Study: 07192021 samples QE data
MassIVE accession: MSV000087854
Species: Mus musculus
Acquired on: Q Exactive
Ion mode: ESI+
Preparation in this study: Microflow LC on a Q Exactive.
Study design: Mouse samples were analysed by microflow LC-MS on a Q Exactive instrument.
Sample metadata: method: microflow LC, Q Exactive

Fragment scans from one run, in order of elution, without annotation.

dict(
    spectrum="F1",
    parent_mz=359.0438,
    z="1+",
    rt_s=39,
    peak_list=[(62.9822, 7), (132.0038, 10), (199.9917, 15), (204.0249, 13), (255.0325, 7), (257.0493, 7), (269.0491, 44), (287.0596, 12), (301.0396, 10), (359.0441, 100)]
)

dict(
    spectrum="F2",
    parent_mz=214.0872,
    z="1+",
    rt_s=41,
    peak_list=[(101.0032, 42), (128.9508, 19), (131.9299, 8), (136.0734, 100), (146.9619, 6), (149.9406, 13), (154.9420, 6), (172.9528, 12), (172.9776, 4), (190.9632, 4)]
)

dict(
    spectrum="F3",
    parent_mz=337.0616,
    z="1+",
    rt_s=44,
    peak_list=[(132.0032, 15), (138.0530, 6), (175.0453, 6), (203.0767, 14), (204.0247, 20), (221.0871, 6), (233.0511, 6), (247.0671, 6), (279.0566, 13), (337.0622, 100)]
)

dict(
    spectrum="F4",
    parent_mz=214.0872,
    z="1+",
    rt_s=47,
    peak_list=[(74.0065, 4), (101.0033, 38), (128.9508, 21), (131.9298, 9), (136.0735, 100), (146.9616, 8), (149.9406, 16), (154.9423, 4), (172.9528, 9), (172.9783, 4)]
)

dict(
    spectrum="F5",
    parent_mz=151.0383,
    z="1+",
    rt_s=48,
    peak_list=[(82.0140, 11), (86.9929, 11), (100.0244, 48), (105.0034, 17), (110.0079, 17), (118.0351, 7), (119.0178, 12), (128.0191, 100), (137.0282, 8), (146.0301, 8)]
)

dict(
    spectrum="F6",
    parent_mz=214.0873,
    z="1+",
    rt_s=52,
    peak_list=[(74.0064, 5), (101.0033, 33), (128.9508, 36), (131.9300, 19), (136.0734, 100), (146.9617, 11), (149.9406, 25), (149.9612, 6), (172.9529, 11), (172.9773, 5)]
)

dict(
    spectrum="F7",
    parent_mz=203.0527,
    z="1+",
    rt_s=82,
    peak_list=[(84.9601, 7), (97.1015, 4), (111.9337, 5), (157.1018, 10), (159.1168, 6), (160.0042, 8), (179.9910, 11), (203.0527, 100)]
)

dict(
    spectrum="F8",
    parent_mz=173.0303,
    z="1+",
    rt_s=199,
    peak_list=[(90.9033, 1), (99.0033, 8), (104.0085, 3), (109.1014, 2), (122.0193, 57), (131.9301, 3), (132.0037, 44), (149.9410, 3), (150.0143, 100), (173.0308, 1)]
)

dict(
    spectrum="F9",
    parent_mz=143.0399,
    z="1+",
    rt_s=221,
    peak_list=[(56.9653, 8), (61.0078, 2), (70.0129, 27), (79.0181, 100), (85.0649, 1), (88.0233, 40), (97.0077, 2), (97.0285, 1), (102.0131, 2), (120.0237, 13)]
)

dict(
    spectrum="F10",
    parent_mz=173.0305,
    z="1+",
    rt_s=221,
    peak_list=[(80.9930, 1), (97.0079, 1), (99.0033, 10), (104.0087, 3), (109.1012, 2), (122.0193, 57), (132.0037, 42), (149.9401, 3), (149.9800, 1), (150.0143, 100)]
)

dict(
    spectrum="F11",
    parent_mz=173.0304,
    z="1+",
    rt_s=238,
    peak_list=[(97.0077, 1), (99.0034, 10), (104.0086, 3), (109.1012, 2), (122.0194, 57), (131.9299, 1), (132.0038, 41), (149.9406, 2), (150.0144, 100), (173.0307, 1)]
)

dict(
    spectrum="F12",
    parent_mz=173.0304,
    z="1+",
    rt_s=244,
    peak_list=[(97.0074, 2), (99.0034, 9), (104.0089, 2), (109.1015, 1), (122.0194, 52), (131.9302, 1), (132.0038, 44), (149.9404, 2), (150.0144, 100), (173.0301, 1)]
)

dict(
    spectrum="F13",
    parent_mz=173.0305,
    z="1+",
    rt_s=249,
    peak_list=[(80.9931, 1), (97.0079, 1), (99.0034, 9), (104.0086, 2), (109.1014, 2), (122.0194, 56), (132.0038, 41), (149.9410, 2), (150.0145, 100), (173.0305, 2)]
)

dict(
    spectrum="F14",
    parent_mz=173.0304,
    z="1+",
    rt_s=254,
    peak_list=[(67.0547, 1), (97.0077, 1), (99.0033, 9), (104.0086, 3), (109.1015, 2), (122.0194, 57), (132.0037, 42), (149.9408, 2), (150.0143, 100), (173.0300, 2)]
)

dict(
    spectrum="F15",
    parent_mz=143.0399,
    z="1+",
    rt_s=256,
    peak_list=[(56.9653, 8), (61.0077, 2), (70.0129, 28), (79.0181, 100), (88.0233, 36), (97.0077, 1), (102.0131, 2), (120.0237, 8)]
)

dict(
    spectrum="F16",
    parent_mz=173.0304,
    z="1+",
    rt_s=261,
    peak_list=[(80.9930, 1), (97.0077, 1), (99.0034, 10), (104.0088, 2), (109.1016, 2), (122.0194, 62), (132.0038, 45), (149.9408, 2), (150.0144, 100), (173.0303, 2)]
)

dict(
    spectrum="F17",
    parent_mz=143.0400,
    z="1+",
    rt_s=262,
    peak_list=[(56.9653, 8), (61.0077, 2), (70.0130, 31), (79.0181, 100), (88.0233, 36), (97.0078, 1), (97.0287, 1), (102.0131, 1), (120.0237, 7)]
)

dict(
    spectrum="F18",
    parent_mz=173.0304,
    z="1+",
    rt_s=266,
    peak_list=[(97.0077, 1), (99.0034, 9), (104.0087, 2), (109.1013, 2), (122.0194, 58), (131.9299, 1), (132.0038, 41), (149.9406, 2), (150.0144, 100), (173.0309, 2)]
)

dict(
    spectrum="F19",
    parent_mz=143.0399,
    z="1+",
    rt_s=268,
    peak_list=[(56.9654, 9), (61.0078, 2), (70.0130, 31), (79.0181, 100), (88.0233, 34), (97.0077, 1), (102.0131, 1), (120.0237, 7)]
)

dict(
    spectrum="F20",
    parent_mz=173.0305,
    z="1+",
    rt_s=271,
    peak_list=[(67.0548, 1), (97.0076, 2), (99.0034, 9), (104.0088, 3), (109.1015, 2), (122.0194, 54), (132.0038, 43), (149.9408, 2), (150.0144, 100), (173.0301, 2)]
)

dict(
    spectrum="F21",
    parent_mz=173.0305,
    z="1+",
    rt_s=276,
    peak_list=[(80.9931, 1), (97.0077, 1), (99.0034, 8), (104.0086, 3), (122.0194, 58), (131.9303, 1), (132.0038, 42), (149.9407, 1), (150.0144, 100), (173.0309, 2)]
)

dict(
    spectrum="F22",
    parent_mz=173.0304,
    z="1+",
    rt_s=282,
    peak_list=[(97.0078, 2), (99.0033, 9), (104.0088, 3), (122.0193, 60), (132.0037, 41), (138.0252, 2), (149.9406, 1), (149.9795, 1), (150.0143, 100), (173.0305, 2)]
)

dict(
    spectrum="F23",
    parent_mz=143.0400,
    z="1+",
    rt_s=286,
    peak_list=[(56.9653, 10), (61.0077, 2), (70.0130, 33), (79.0181, 100), (88.0233, 34), (102.0131, 2), (120.0237, 7)]
)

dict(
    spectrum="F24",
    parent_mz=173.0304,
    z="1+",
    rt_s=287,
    peak_list=[(95.0858, 1), (97.0078, 1), (99.0034, 8), (104.0088, 3), (122.0193, 54), (132.0037, 37), (149.9408, 1), (150.0143, 100), (173.0300, 3)]
)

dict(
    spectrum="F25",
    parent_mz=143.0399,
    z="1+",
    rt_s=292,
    peak_list=[(56.9654, 9), (61.0077, 2), (70.0130, 31), (79.0182, 100), (88.0233, 34), (102.0131, 1), (120.0237, 6)]
)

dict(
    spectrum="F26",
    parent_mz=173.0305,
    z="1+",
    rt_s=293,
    peak_list=[(97.0077, 1), (99.0035, 9), (104.0086, 2), (109.1011, 1), (122.0194, 56), (131.9299, 1), (132.0038, 43), (149.9405, 1), (150.0144, 100), (173.0301, 3)]
)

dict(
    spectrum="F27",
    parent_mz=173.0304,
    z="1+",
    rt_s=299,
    peak_list=[(97.0076, 2), (99.0034, 9), (104.0087, 2), (122.0194, 55), (132.0037, 43), (145.0355, 1), (149.9405, 2), (149.9805, 1), (150.0144, 100), (173.0305, 1)]
)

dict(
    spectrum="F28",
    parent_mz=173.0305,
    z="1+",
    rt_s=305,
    peak_list=[(80.9930, 1), (97.0077, 2), (99.0034, 9), (104.0086, 3), (122.0194, 60), (132.0038, 43), (145.0354, 1), (149.9408, 1), (150.0144, 100), (173.0303, 2)]
)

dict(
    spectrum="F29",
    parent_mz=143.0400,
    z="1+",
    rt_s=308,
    peak_list=[(56.9653, 8), (61.0077, 2), (70.0130, 34), (79.0181, 100), (88.0233, 32), (120.0237, 5)]
)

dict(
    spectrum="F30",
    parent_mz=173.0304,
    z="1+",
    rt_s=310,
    peak_list=[(80.9932, 1), (97.0079, 1), (99.0034, 8), (104.0088, 3), (122.0194, 57), (132.0037, 39), (150.0144, 100), (173.0302, 2)]
)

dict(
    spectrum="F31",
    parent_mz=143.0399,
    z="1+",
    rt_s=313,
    peak_list=[(56.9653, 8), (61.0077, 3), (70.0129, 35), (79.0181, 100), (88.0233, 33), (120.0236, 5)]
)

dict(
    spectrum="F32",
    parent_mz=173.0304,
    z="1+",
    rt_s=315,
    peak_list=[(80.9928, 2), (97.0078, 2), (99.0034, 8), (104.0086, 2), (109.1012, 1), (122.0194, 56), (132.0038, 41), (145.0354, 1), (150.0144, 100), (173.0305, 2)]
)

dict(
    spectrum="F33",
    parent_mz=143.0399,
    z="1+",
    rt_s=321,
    peak_list=[(56.9654, 8), (61.0077, 2), (70.0130, 34), (79.0181, 100), (88.0233, 34), (120.0237, 6)]
)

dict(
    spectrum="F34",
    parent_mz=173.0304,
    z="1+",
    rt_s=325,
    peak_list=[(97.0078, 1), (99.0034, 9), (104.0087, 3), (122.0194, 59), (132.0038, 43), (149.9409, 1), (150.0144, 100), (173.0304, 3)]
)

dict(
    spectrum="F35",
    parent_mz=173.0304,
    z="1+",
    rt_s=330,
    peak_list=[(80.9930, 1), (97.0078, 2), (99.0034, 8), (104.0088, 3), (122.0194, 58), (130.9665, 1), (132.0037, 42), (145.0355, 1), (150.0144, 100), (173.0304, 3)]
)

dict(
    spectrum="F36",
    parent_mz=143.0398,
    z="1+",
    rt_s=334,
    peak_list=[(56.9653, 8), (61.0077, 3), (70.0129, 33), (79.0181, 100), (88.0233, 33), (120.0237, 4)]
)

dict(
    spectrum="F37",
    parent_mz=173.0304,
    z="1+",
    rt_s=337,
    peak_list=[(80.9930, 1), (97.0078, 2), (99.0034, 9), (104.0086, 2), (122.0194, 57), (132.0038, 42), (145.0357, 1), (149.9408, 1), (150.0144, 100), (173.0305, 3)]
)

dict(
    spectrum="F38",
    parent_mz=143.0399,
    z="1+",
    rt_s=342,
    peak_list=[(56.9653, 9), (61.0077, 3), (70.0130, 33), (79.0181, 100), (88.0233, 33), (120.0237, 5)]
)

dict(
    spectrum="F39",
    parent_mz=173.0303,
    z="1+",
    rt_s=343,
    peak_list=[(80.9932, 1), (97.0077, 2), (99.0034, 8), (104.0087, 3), (109.1013, 1), (122.0193, 54), (132.0037, 42), (145.0352, 1), (150.0143, 100), (173.0306, 2)]
)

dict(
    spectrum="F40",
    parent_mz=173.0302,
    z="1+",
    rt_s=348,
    peak_list=[(80.9930, 1), (97.0078, 1), (99.0034, 8), (104.0086, 3), (122.0193, 53), (132.0037, 41), (145.0356, 1), (150.0143, 100), (173.0302, 3)]
)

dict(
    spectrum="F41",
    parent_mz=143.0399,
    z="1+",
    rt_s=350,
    peak_list=[(56.9653, 9), (61.0077, 3), (70.0130, 34), (79.0181, 100), (88.0233, 33), (102.0130, 1), (120.0237, 5)]
)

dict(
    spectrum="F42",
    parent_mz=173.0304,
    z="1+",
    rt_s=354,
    peak_list=[(80.9928, 2), (97.0077, 2), (99.0034, 8), (104.0087, 3), (122.0193, 57), (132.0037, 40), (145.0353, 1), (150.0143, 100), (173.0304, 3)]
)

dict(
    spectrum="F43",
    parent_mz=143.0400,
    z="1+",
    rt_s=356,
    peak_list=[(56.9653, 8), (61.0077, 2), (70.0129, 32), (79.0181, 100), (88.0233, 32), (102.0131, 1), (120.0237, 4)]
)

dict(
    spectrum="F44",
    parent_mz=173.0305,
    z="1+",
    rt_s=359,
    peak_list=[(97.0076, 1), (99.0034, 9), (104.0086, 3), (122.0194, 57), (132.0038, 43), (145.0354, 1), (150.0144, 100), (173.0301, 3)]
)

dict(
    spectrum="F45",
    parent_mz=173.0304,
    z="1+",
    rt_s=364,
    peak_list=[(80.9930, 1), (97.0079, 2), (99.0033, 9), (104.0086, 2), (122.0194, 56), (132.0037, 42), (145.0355, 1), (148.9773, 1), (150.0144, 100), (173.0304, 3)]
)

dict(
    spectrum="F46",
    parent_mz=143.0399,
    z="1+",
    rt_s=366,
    peak_list=[(56.9653, 9), (61.0077, 3), (70.0129, 36), (79.0181, 100), (88.0233, 32), (120.0237, 4)]
)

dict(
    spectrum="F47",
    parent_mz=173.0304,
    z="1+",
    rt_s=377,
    peak_list=[(80.9931, 1), (97.0076, 2), (99.0034, 9), (104.0087, 3), (122.0194, 56), (132.0038, 39), (145.0356, 1), (150.0144, 100), (173.0306, 3)]
)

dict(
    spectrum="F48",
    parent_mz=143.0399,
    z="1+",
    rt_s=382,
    peak_list=[(56.9653, 9), (61.0077, 3), (70.0129, 34), (79.0181, 100), (88.0233, 30), (120.0237, 3)]
)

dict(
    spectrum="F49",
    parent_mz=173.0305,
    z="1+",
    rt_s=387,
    peak_list=[(80.9931, 1), (97.0078, 1), (99.0034, 8), (104.0087, 3), (122.0194, 58), (132.0038, 40), (145.0356, 2), (149.9792, 1), (150.0144, 100), (173.0303, 3)]
)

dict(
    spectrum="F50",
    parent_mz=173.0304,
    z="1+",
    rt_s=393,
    peak_list=[(80.9930, 1), (97.0076, 2), (99.0034, 9), (104.0087, 3), (122.0194, 57), (132.0037, 39), (145.0353, 1), (150.0144, 100), (173.0302, 3)]
)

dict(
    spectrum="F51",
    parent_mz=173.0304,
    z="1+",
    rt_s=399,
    peak_list=[(97.0078, 2), (99.0034, 8), (104.0087, 3), (122.0194, 60), (132.0037, 41), (145.0353, 1), (150.0144, 100), (173.0305, 3)]
)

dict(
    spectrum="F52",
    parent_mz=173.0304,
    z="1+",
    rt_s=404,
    peak_list=[(80.9930, 1), (97.0077, 2), (99.0034, 9), (104.0087, 3), (122.0194, 57), (132.0037, 40), (145.0355, 1), (150.0144, 100), (173.0300, 3)]
)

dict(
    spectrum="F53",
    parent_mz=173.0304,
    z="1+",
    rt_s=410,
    peak_list=[(80.9931, 1), (97.0079, 1), (99.0034, 9), (104.0086, 3), (122.0194, 56), (132.0037, 40), (145.0356, 2), (150.0143, 100), (173.0304, 3)]
)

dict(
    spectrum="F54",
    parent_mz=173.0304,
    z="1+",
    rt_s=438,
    peak_list=[(97.0078, 2), (99.0034, 9), (104.0086, 3), (122.0194, 55), (132.0037, 40), (145.0357, 2), (150.0144, 100), (173.0307, 4)]
)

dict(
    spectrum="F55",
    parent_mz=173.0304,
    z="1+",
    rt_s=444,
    peak_list=[(97.0078, 2), (99.0034, 8), (104.0084, 3), (122.0194, 60), (132.0037, 42), (145.0354, 2), (149.9404, 1), (150.0144, 100), (173.0304, 3)]
)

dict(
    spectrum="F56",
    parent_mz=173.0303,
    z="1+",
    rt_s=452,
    peak_list=[(97.0078, 1), (99.0034, 8), (104.0088, 3), (122.0194, 54), (132.0038, 42), (145.0354, 1), (149.9793, 1), (150.0144, 100), (173.0303, 5)]
)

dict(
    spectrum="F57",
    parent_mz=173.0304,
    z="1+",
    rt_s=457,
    peak_list=[(80.9931, 1), (97.0077, 2), (99.0034, 8), (104.0086, 3), (122.0194, 57), (132.0038, 42), (145.0352, 2), (150.0144, 100), (173.0306, 4)]
)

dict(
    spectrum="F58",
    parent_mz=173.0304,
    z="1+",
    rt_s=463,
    peak_list=[(97.0080, 1), (99.0034, 9), (104.0087, 3), (122.0194, 56), (132.0037, 40), (145.0354, 2), (150.0144, 100), (173.0303, 4)]
)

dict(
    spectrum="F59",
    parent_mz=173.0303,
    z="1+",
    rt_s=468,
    peak_list=[(97.0076, 2), (99.0034, 8), (104.0087, 2), (122.0194, 54), (132.0037, 41), (145.0354, 2), (150.0143, 100), (173.0303, 4)]
)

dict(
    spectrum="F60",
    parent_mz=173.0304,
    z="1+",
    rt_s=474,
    peak_list=[(80.9930, 1), (97.0077, 2), (99.0034, 9), (104.0085, 3), (122.0194, 61), (132.0038, 41), (145.0353, 2), (150.0144, 100), (173.0304, 5)]
)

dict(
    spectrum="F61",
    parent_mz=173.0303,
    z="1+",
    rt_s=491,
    peak_list=[(80.9932, 1), (97.0078, 2), (99.0034, 8), (104.0088, 3), (122.0194, 60), (132.0037, 44), (145.0353, 2), (150.0143, 100), (173.0306, 5)]
)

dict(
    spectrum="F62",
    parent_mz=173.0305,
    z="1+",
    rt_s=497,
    peak_list=[(80.9929, 1), (97.0078, 2), (99.0034, 9), (104.0086, 3), (122.0194, 58), (132.0037, 42), (145.0356, 2), (150.0144, 100), (173.0304, 4)]
)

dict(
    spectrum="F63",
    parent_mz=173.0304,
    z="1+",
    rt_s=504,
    peak_list=[(97.0078, 1), (99.0035, 9), (104.0088, 3), (122.0194, 57), (132.0038, 41), (145.0352, 2), (150.0144, 100), (173.0304, 4)]
)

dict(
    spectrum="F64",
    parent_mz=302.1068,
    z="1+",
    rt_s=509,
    peak_list=[(76.9365, 5), (139.0320, 7), (210.1896, 6), (237.0777, 7), (256.2153, 9), (279.0910, 100), (297.1009, 56)]
)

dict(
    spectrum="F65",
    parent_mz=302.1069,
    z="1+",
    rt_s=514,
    peak_list=[(91.8881, 8), (92.9361, 7), (109.1136, 6), (109.1209, 7), (112.0996, 8), (123.0826, 6), (256.2145, 11), (279.0907, 100), (297.1010, 62), (297.1288, 7)]
)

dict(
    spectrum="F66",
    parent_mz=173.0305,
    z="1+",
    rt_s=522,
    peak_list=[(80.9931, 1), (97.0076, 2), (99.0034, 9), (104.0086, 3), (122.0194, 63), (132.0038, 43), (145.0349, 2), (150.0144, 100), (173.0303, 5)]
)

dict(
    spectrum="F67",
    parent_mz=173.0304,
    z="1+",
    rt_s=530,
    peak_list=[(80.9931, 1), (97.0078, 2), (99.0034, 9), (104.0087, 3), (122.0194, 61), (132.0038, 44), (145.0355, 2), (150.0144, 100), (173.0305, 4)]
)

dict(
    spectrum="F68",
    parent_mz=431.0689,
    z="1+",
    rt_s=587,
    peak_list=[(73.0472, 44), (91.0575, 100), (91.8916, 3), (93.0367, 4), (114.0735, 9), (169.0262, 5), (228.8602, 3), (307.7130, 3), (344.9767, 55), (415.0372, 12)]
)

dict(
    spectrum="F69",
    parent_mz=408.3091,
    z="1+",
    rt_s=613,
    peak_list=[(81.0188, 100), (94.0265, 36), (136.0738, 12), (150.0894, 15), (164.1046, 15), (178.1205, 18), (206.1517, 13), (221.1753, 30), (250.1780, 94), (266.1730, 25)]
)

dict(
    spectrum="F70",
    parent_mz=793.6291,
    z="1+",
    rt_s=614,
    peak_list=[(81.0188, 91), (94.0265, 25), (108.0425, 10), (150.0895, 14), (164.1055, 12), (192.1352, 14), (221.1757, 49), (236.1618, 14), (250.1783, 100), (266.1734, 30)]
)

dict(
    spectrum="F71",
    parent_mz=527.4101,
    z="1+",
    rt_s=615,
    peak_list=[(57.0705, 11), (151.0756, 16), (161.0603, 17), (163.1126, 9), (179.0711, 27), (197.0817, 15), (207.0661, 24), (225.0759, 100), (236.1301, 10), (254.1382, 13)]
)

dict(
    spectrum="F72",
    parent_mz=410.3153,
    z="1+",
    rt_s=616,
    peak_list=[(81.0188, 100), (82.0221, 13), (94.0262, 29), (150.0892, 12), (178.1204, 12), (221.1753, 16), (222.1796, 14), (250.1789, 32), (251.1805, 35), (252.1840, 45)]
)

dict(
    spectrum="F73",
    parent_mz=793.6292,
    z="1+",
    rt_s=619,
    peak_list=[(81.0188, 100), (94.0266, 24), (150.0887, 11), (164.1046, 16), (178.1210, 14), (206.1523, 10), (221.1752, 57), (236.1626, 19), (250.1782, 96), (266.1729, 31)]
)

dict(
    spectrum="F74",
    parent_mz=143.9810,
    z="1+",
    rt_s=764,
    peak_list=[(56.9653, 14), (70.0130, 26), (79.0181, 100), (80.0160, 9), (88.0233, 47), (89.0212, 4), (91.0280, 10), (100.0331, 9), (102.9544, 4), (120.9650, 17)]
)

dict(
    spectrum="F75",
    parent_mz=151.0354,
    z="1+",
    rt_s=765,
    peak_list=[(77.9989, 15), (87.0042, 100), (96.0094, 9), (98.0137, 25), (100.0244, 20), (110.0201, 19), (112.9668, 16), (113.9638, 84), (128.0193, 42), (131.9743, 25)]
)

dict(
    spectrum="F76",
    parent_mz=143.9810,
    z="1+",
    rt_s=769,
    peak_list=[(56.9653, 15), (61.0077, 3), (70.0129, 34), (71.0109, 3), (79.0181, 100), (80.0161, 8), (88.0233, 35), (89.0213, 3), (91.0279, 14), (100.0332, 4)]
)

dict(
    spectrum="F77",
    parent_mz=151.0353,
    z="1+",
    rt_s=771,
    peak_list=[(87.0042, 100), (98.0137, 15), (100.0244, 28), (105.0034, 11), (110.0089, 12), (110.0201, 14), (112.9668, 12), (113.9638, 77), (128.0194, 68), (131.9743, 20)]
)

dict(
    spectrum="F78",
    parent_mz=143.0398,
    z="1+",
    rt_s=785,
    peak_list=[(56.9653, 9), (61.0077, 6), (70.0129, 51), (79.0181, 100), (88.0232, 15), (102.0339, 1), (120.0236, 3)]
)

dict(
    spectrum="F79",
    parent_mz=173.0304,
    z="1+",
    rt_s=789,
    peak_list=[(97.0079, 2), (99.0034, 9), (104.0087, 3), (122.0194, 60), (131.9300, 2), (132.0037, 42), (145.0353, 2), (149.9407, 3), (150.0144, 100), (173.0303, 3)]
)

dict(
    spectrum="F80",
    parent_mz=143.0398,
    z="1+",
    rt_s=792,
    peak_list=[(56.9653, 8), (61.0077, 4), (70.0129, 39), (79.0181, 100), (88.0233, 26), (102.0131, 1), (120.0237, 4)]
)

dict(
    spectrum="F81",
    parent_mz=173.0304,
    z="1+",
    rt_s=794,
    peak_list=[(97.0078, 2), (99.0034, 9), (104.0087, 3), (122.0194, 61), (131.9299, 2), (132.0038, 43), (149.9404, 3), (149.9792, 2), (150.0144, 100), (173.0304, 3)]
)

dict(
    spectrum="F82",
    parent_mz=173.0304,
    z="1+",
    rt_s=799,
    peak_list=[(99.0034, 9), (104.0086, 3), (122.0194, 57), (131.9299, 3), (132.0037, 42), (148.9772, 2), (149.9405, 4), (149.9791, 2), (150.0144, 100), (173.0302, 2)]
)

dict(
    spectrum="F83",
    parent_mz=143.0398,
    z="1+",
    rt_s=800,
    peak_list=[(56.9653, 8), (61.0077, 3), (70.0129, 34), (79.0181, 100), (88.0233, 32), (97.0078, 1), (102.0131, 1), (120.0237, 7)]
)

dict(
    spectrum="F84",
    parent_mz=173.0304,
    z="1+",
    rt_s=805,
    peak_list=[(99.0034, 9), (104.0085, 3), (122.0194, 58), (130.9666, 2), (131.9300, 2), (132.0037, 41), (148.9771, 2), (149.9406, 4), (150.0143, 100), (173.0303, 2)]
)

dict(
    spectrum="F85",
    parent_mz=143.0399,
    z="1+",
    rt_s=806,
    peak_list=[(56.9653, 8), (61.0077, 2), (70.0129, 30), (79.0181, 100), (88.0233, 38), (97.0077, 2), (97.0286, 1), (102.0131, 2), (120.0237, 13)]
)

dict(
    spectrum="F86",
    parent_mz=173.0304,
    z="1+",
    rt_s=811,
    peak_list=[(99.0034, 9), (104.0089, 2), (113.9639, 2), (122.0194, 59), (131.9299, 3), (132.0038, 41), (148.9774, 2), (149.9406, 4), (149.9814, 2), (150.0144, 100)]
)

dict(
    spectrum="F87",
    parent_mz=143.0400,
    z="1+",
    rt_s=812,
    peak_list=[(56.9654, 9), (61.0077, 2), (70.0130, 30), (79.0181, 100), (88.0233, 38), (97.0077, 2), (97.0286, 1), (102.0132, 2), (120.0237, 12)]
)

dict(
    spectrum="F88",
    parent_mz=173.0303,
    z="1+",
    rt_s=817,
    peak_list=[(99.0034, 8), (104.0086, 3), (113.9635, 2), (122.0194, 55), (131.9299, 3), (131.9667, 2), (132.0037, 41), (149.9407, 4), (149.9812, 2), (150.0144, 100)]
)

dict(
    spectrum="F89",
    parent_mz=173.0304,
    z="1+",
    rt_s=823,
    peak_list=[(99.0034, 8), (104.0087, 3), (113.9637, 2), (122.0193, 56), (131.9301, 3), (131.9664, 2), (132.0037, 44), (149.9407, 5), (149.9812, 2), (150.0143, 100)]
)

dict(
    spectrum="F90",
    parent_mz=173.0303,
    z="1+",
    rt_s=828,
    peak_list=[(99.0034, 9), (104.0089, 3), (113.9634, 2), (122.0194, 58), (131.9300, 4), (132.0037, 39), (148.9777, 2), (149.9408, 5), (149.9816, 2), (150.0144, 100)]
)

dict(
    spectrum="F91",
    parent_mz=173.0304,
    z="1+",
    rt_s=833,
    peak_list=[(99.0033, 9), (104.0087, 2), (113.9638, 2), (122.0194, 57), (131.9298, 3), (132.0037, 41), (148.9771, 2), (149.9406, 5), (149.9812, 2), (150.0143, 100)]
)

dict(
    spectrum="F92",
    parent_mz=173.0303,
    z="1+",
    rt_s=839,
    peak_list=[(90.9034, 2), (99.0034, 8), (104.0089, 3), (113.9637, 2), (122.0194, 57), (131.9299, 3), (132.0037, 43), (149.9406, 4), (149.9804, 3), (150.0144, 100)]
)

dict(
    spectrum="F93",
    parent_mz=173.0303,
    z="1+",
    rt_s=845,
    peak_list=[(97.0077, 2), (99.0034, 8), (104.0085, 2), (113.9638, 2), (122.0193, 55), (131.9300, 3), (132.0037, 39), (149.9405, 5), (149.9812, 2), (150.0144, 100)]
)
